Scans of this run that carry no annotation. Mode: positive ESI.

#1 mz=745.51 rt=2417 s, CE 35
311.27 : 9
375.94 : 9
571.35 : 8
572.58 : 35
573.52 : 100
574.54 : 9
602.58 : 11
607.25 : 14
608.49 : 9
642.68 : 18
656.50 : 26
694.52 : 15
726.33 : 18
727.36 : 19

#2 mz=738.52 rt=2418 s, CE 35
597.46 : 100
598.57 : 32

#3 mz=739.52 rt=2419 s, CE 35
597.45 : 100
598.45 : 40
599.58 : 9

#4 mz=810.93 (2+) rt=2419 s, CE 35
666.14 : 18
680.07 : 57
681.05 : 16
722.59 : 16
736.62 : 100
737.53 : 20
788.05 : 15
788.88 : 7
793.81 : 6
994.54 : 6
1065.45 : 9
1164.60 : 19
1165.56 : 9
1221.56 : 9

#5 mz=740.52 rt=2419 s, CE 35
597.48 : 100
598.48 : 42
599.50 : 11

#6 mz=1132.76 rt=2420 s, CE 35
1043.46 : 4
1101.44 : 100
1102.51 : 5

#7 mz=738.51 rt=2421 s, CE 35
597.44 : 100
598.47 : 35

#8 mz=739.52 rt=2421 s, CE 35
597.50 : 100
598.52 : 39
599.50 : 4

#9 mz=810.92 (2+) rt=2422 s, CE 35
666.09 : 17
680.09 : 64
681.18 : 17
722.62 : 14
728.13 : 5
736.62 : 100
737.61 : 23
788.24 : 13
789.26 : 6
793.27 : 8
1065.55 : 10
1164.60 : 20
1165.60 : 13
1221.64 : 8

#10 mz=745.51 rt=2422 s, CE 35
317.20 : 6
376.13 : 7
447.42 : 6
510.38 : 4
571.55 : 4
572.34 : 12
573.44 : 100
574.43 : 4
603.49 : 14
604.73 : 4
708.23 : 4
709.61 : 5
726.07 : 6
727.27 : 12

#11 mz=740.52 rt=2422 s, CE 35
597.53 : 100
598.51 : 46
599.52 : 12

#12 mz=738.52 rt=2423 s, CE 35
597.44 : 100
598.45 : 37

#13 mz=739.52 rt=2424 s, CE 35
597.42 : 100
598.50 : 39
599.52 : 7

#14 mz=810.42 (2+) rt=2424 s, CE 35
665.92 : 18
666.67 : 15
680.05 : 100
681.04 : 17
722.45 : 11
727.89 : 10
736.35 : 78
737.06 : 81
788.02 : 17
1065.48 : 11
1164.55 : 27
1165.61 : 21
1221.65 : 14
1222.63 : 12

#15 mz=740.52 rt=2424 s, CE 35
597.53 : 100
598.53 : 42
599.54 : 11

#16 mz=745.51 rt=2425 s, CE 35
317.17 : 8
337.36 : 9
375.94 : 6
467.22 : 6
527.43 : 5
572.50 : 11
573.53 : 100
601.63 : 8
602.69 : 7
604.48 : 4
646.96 : 10
694.41 : 17
727.08 : 6
729.50 : 4

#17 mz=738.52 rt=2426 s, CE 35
597.46 : 100
598.48 : 36

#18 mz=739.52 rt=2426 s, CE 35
597.53 : 100
598.52 : 47
599.48 : 7

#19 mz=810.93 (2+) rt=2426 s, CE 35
665.90 : 10
666.64 : 8
680.05 : 58
681.04 : 11
722.68 : 13
727.88 : 6
736.71 : 100
737.69 : 9
787.91 : 7
788.67 : 9
793.35 : 12
1164.51 : 15
1165.46 : 12
1221.66 : 10

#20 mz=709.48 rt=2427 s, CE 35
595.62 : 24
596.62 : 21
597.54 : 100
598.48 : 22

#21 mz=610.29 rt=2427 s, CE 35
195.18 : 17
236.25 : 8
365.23 : 14
366.32 : 4
368.13 : 10
397.19 : 100
398.32 : 23
399.36 : 4
436.16 : 12
448.23 : 93
449.26 : 20
450.33 : 4
577.32 : 20
578.34 : 7

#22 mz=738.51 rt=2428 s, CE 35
597.44 : 100
598.53 : 30

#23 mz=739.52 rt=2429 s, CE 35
597.47 : 100
598.47 : 43
599.47 : 7

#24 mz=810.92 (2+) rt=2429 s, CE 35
665.82 : 11
666.51 : 14
679.84 : 57
680.56 : 45
722.66 : 22
727.72 : 12
736.38 : 79
737.15 : 100
787.86 : 11
788.64 : 18
1065.51 : 12
1164.55 : 28
1165.52 : 16
1221.55 : 12

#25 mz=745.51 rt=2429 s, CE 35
311.29 : 8
361.38 : 9
377.98 : 18
573.01 : 48
573.64 : 100
602.61 : 22
607.54 : 10
617.39 : 13
650.14 : 10
656.44 : 12
694.09 : 45
726.09 : 10
726.79 : 21
727.45 : 18

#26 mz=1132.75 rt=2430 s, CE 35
665.23 : 4
1043.45 : 4
1101.47 : 100
1102.43 : 4

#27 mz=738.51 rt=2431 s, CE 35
597.46 : 100
598.55 : 28

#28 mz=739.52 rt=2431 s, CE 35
597.52 : 100
598.50 : 37
599.55 : 6

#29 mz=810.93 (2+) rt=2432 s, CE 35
666.17 : 15
680.10 : 52
681.15 : 10
722.61 : 11
736.61 : 100
737.59 : 20
788.14 : 15
793.17 : 9
1065.58 : 7
1164.56 : 16
1165.66 : 11
1166.66 : 5
1221.57 : 9
1222.60 : 7

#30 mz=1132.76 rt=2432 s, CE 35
665.36 : 4
1043.56 : 4
1101.47 : 100
1102.36 : 5

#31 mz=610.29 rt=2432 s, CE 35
195.09 : 16
236.19 : 9
365.20 : 11
368.30 : 10
395.31 : 5
397.26 : 100
398.30 : 23
399.27 : 4
436.20 : 12
448.29 : 93
449.29 : 21
577.30 : 20
578.34 : 9
592.40 : 4

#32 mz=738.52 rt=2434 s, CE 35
597.50 : 100
598.52 : 34

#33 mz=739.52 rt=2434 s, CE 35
597.49 : 100
598.49 : 38
599.55 : 7

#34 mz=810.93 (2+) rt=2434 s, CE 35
666.20 : 26
680.09 : 100
681.06 : 14
722.70 : 31
727.71 : 8
736.30 : 73
737.06 : 93
737.99 : 10
788.16 : 28
793.27 : 11
1065.55 : 13
1164.54 : 32
1165.57 : 15
1221.58 : 13

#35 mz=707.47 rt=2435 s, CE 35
317.26 : 3
595.40 : 21
596.52 : 27
597.54 : 100
598.54 : 31

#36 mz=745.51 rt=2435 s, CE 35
317.43 : 12
572.51 : 17
573.58 : 100
601.42 : 10
603.48 : 8
607.76 : 7
609.51 : 6
632.47 : 5
648.11 : 7
694.21 : 9
695.08 : 6
724.00 : 6
726.57 : 6
727.42 : 18

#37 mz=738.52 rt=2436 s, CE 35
597.48 : 100
598.45 : 32

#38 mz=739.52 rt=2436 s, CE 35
597.46 : 100
598.50 : 39
599.59 : 6

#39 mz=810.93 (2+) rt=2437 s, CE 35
666.17 : 18
680.07 : 57
680.96 : 9
722.65 : 18
727.73 : 5
736.62 : 100
737.62 : 18
788.14 : 16
793.17 : 10
1065.47 : 8
1164.55 : 17
1165.58 : 10
1221.61 : 11
1222.52 : 6

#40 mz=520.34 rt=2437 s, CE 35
184.13 : 100
185.20 : 5
502.38 : 52
503.38 : 10

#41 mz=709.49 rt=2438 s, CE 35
595.48 : 27
596.58 : 32
597.52 : 100
598.57 : 26

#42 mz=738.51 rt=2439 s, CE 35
597.43 : 100
598.49 : 36

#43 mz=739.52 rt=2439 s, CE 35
597.43 : 100
598.46 : 39
599.54 : 7

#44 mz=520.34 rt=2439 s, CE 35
184.08 : 100
185.12 : 5
502.41 : 50
503.44 : 11

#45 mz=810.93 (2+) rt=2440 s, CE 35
665.84 : 9
666.56 : 12
680.09 : 60
681.09 : 14
722.65 : 15
727.90 : 7
736.63 : 100
737.57 : 20
788.11 : 20
793.13 : 7
1065.64 : 10
1164.57 : 20
1165.56 : 8
1221.67 : 12

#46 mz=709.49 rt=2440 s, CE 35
595.46 : 30
596.58 : 29
597.57 : 100
598.69 : 25

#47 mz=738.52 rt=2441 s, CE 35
597.50 : 100
598.48 : 30

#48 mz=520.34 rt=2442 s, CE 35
184.06 : 100
185.14 : 5
502.42 : 43
503.47 : 12

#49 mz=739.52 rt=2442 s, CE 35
597.53 : 100
598.46 : 38
599.51 : 6

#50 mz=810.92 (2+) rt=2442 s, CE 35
665.85 : 16
666.62 : 19
679.80 : 65
680.57 : 56
722.39 : 20
723.21 : 14
736.37 : 100
737.06 : 92
787.86 : 16
788.57 : 24
1065.55 : 11
1164.59 : 30
1165.61 : 17
1221.68 : 15

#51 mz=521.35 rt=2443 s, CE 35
184.16 : 100
185.11 : 6
502.43 : 55
503.40 : 14

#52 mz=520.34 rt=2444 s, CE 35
184.21 : 100
185.07 : 4
502.39 : 51
503.46 : 12

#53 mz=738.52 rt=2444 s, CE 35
597.50 : 100
598.47 : 33

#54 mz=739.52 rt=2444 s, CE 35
597.44 : 100
598.49 : 40
599.57 : 8

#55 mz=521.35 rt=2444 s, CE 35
184.07 : 100
185.09 : 6
502.43 : 45
503.43 : 11

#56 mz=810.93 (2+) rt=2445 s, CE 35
666.07 : 14
680.10 : 51
681.02 : 12
722.33 : 10
723.11 : 10
727.81 : 7
736.65 : 100
737.63 : 14
788.08 : 12
1065.59 : 6
1066.54 : 6
1164.60 : 20
1165.60 : 11
1221.60 : 9

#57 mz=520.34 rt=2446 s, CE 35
184.10 : 100
185.17 : 6
502.37 : 46
503.47 : 10

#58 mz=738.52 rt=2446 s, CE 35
597.47 : 100
598.51 : 30

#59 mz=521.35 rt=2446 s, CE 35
184.12 : 100
185.14 : 6
502.41 : 54
503.40 : 12

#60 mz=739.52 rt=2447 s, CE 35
597.53 : 100
598.48 : 37
599.48 : 7

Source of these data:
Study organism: Glycine max
Mass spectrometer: LTQ-FT (Thermo Fisher Scientific)
Sample: cultivar: Kamogawashichiri; organism: Glycine max; tissue: green seed
Data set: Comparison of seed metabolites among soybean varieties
